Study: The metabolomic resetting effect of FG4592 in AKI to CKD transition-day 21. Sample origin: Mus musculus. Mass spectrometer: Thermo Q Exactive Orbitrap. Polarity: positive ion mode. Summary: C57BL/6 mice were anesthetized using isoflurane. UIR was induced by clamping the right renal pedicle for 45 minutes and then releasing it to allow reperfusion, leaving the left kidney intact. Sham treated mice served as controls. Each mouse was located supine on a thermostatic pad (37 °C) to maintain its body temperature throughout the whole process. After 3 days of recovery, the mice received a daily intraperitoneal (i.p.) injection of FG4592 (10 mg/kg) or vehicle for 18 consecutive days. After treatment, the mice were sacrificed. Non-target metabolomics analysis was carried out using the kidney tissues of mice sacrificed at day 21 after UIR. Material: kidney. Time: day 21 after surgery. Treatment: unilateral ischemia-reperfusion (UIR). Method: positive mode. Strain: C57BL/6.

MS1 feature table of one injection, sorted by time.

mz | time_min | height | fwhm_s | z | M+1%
90.5 | 0.52 | 2.2e6 | 3 | - | -
313.3 | 0.52 | 1.6e6 | 3 | - | -
89.0 | 0.52 | 9.5e5 | 3 | - | -
239.2 | 0.52 | 7.3e5 | 3 | - | -
139.0 | 0.52 | 6.3e5 | 3 | - | -
332.3 | 0.52 | 5.8e5 | 3 | - | -
275.2 | 0.52 | 5.1e5 | 6 | - | -
274.3 | 0.52 | 4.1e5 | 4 | - | -
157.0 | 0.56 | 1.7e6 | 4 | 1 | 17
112.0 | 0.56 | 1.6e6 | 5 | - | -
150.0 | 0.56 | 1.6e6 | 6 | - | -
83.1 | 0.56 | 1.3e6 | 8 | 1 | 10
146.1 | 0.56 | 1.3e6 | 5 | - | -
146.1 | 0.56 | 1.1e6 | 5 | - | -
199.2 | 0.56 | 9.3e5 | 5 | - | -
114.1 | 0.56 | 8.7e5 | 5 | 1 | 14
196.0 | 0.56 | 7.5e5 | 5 | - | -
195.1 | 0.56 | 6.7e5 | 7 | - | -
98.1 | 0.56 | 5.5e5 | 4 | - | -
143.1 | 0.56 | 5.3e5 | 5 | - | -
98.0 | 0.56 | 5.2e5 | 5 | - | -
111.0 | 0.56 | 5.1e5 | 38 | - | -
141.1 | 0.56 | 4.5e5 | 21 | - | -
179.0 | 0.56 | 4.4e5 | 7 | - | -
153.0 | 0.56 | 4.3e5 | 7 | - | -
139.1 | 0.56 | 3.8e5 | 8 | - | -
193.1 | 0.56 | 3.7e5 | 5 | - | -
123.0 | 0.56 | 3.4e5 | 7 | - | -
196.0 | 0.56 | 3.3e5 | 7 | - | -
198.0 | 0.56 | 2.7e5 | 8 | - | -
214.0 | 0.56 | 2.5e5 | 9 | - | -
121.1 | 0.56 | 2.5e5 | 5 | - | -
175.0 | 0.56 | 2.4e5 | 17 | - | -
175.0 | 0.56 | 2.0e5 | 37 | - | -
171.0 | 0.56 | 1.9e5 | 8 | - | -
98.5 | 0.58 | 2.9e6 | 11 | - | -
129.1 | 0.58 | 2.5e6 | 4 | - | -
90.1 | 0.58 | 2.3e6 | 14 | - | -
126.1 | 0.58 | 1.2e6 | 15 | - | -
99.0 | 0.58 | 1.0e6 | 30 | - | -
86.1 | 0.58 | 9.5e5 | 41 | - | -
131.0 | 0.58 | 9.4e5 | 39 | - | -
90.1 | 0.58 | 9.0e5 | 46 | - | -
138.1 | 0.58 | 8.5e5 | 39 | - | -
114.1 | 0.58 | 8.2e5 | 47 | 1 | 15
128.0 | 0.58 | 8.0e5 | 14 | - | -
99.0 | 0.58 | 7.9e5 | 12 | - | -
123.1 | 0.58 | 6.8e5 | 8 | - | -
228.0 | 0.58 | 5.2e5 | 9 | - | -
223.1 | 0.58 | 4.6e5 | 7 | - | -
122.1 | 0.58 | 4.4e5 | 7 | - | -
204.1 | 0.58 | 4.3e5 | 7 | - | -
125.1 | 0.58 | 4.2e5 | 11 | - | -
165.1 | 0.58 | 2.4e5 | 8 | - | -
164.1 | 0.58 | 2.2e5 | 14 | - | -
165.1 | 0.58 | 2.1e5 | 48 | - | -
163.0 | 0.58 | 1.9e5 | 11 | - | -
180.1 | 0.58 | 1.9e5 | 8 | - | -
144.1 | 0.60 | 2.8e6 | 15 | - | -
116.1 | 0.60 | 2.2e6 | 14 | - | -
194.1 | 0.60 | 9.5e5 | 6 | - | -
120.1 | 0.60 | 7.3e5 | 36 | - | -
128.0 | 0.60 | 6.8e5 | 6 | - | -
146.1 | 0.60 | 6.1e5 | 21 | - | -
195.1 | 0.60 | 6.1e5 | 7 | - | -
173.0 | 0.60 | 5.8e5 | 23 | - | -
107.1 | 0.60 | 4.7e5 | 6 | - | -
224.1 | 0.60 | 4.3e5 | 11 | - | -
125.1 | 0.60 | 4.2e5 | 6 | - | -
183.1 | 0.60 | 4.1e5 | 21 | - | -
143.0 | 0.60 | 3.9e5 | 12 | - | -
167.1 | 0.60 | 3.5e5 | 17 | - | -
166.1 | 0.60 | 2.1e5 | 10 | - | -
129.0 | 0.63 | 1.6e6 | 45 | - | -
166.1 | 0.63 | 1.3e6 | 8 | 1 | 19
144.1 | 0.63 | 1.2e6 | 6 | - | -
112.1 | 0.63 | 7.0e5 | 24 | - | -
98.1 | 0.63 | 5.4e5 | 15 | - | -
111.0 | 0.63 | 4.0e5 | 14 | - | -
112.0 | 0.63 | 3.7e5 | 38 | - | -
155.1 | 0.63 | 3.7e5 | 33 | - | -
154.0 | 0.63 | 3.5e5 | 8 | - | -
162.1 | 0.63 | 2.5e5 | 10 | - | -
182.1 | 0.63 | 2.4e5 | 15 | - | -
185.1 | 0.63 | 2.3e5 | 14 | - | -
134.1 | 0.63 | 2.1e5 | 10 | - | -
177.1 | 0.63 | 1.8e5 | 38 | - | -
188.1 | 0.63 | 1.8e5 | 22 | - | -
128.1 | 0.65 | 2.9e6 | 12 | - | -
136.1 | 0.65 | 1.2e6 | 10 | - | -
114.1 | 0.65 | 9.9e5 | 43 | - | -
114.1 | 0.65 | 8.4e5 | 39 | - | -
158.1 | 0.65 | 6.4e5 | 12 | - | -
152.1 | 0.65 | 6.0e5 | 11 | - | -
113.0 | 0.65 | 5.3e5 | 35 | - | -
125.1 | 0.65 | 5.0e5 | 7 | - | -
156.1 | 0.65 | 4.4e5 | 10 | - | -
139.1 | 0.65 | 3.9e5 | 29 | - | -
169.1 | 0.65 | 3.7e5 | 5 | - | -
186.1 | 0.65 | 3.5e5 | 42 | - | -
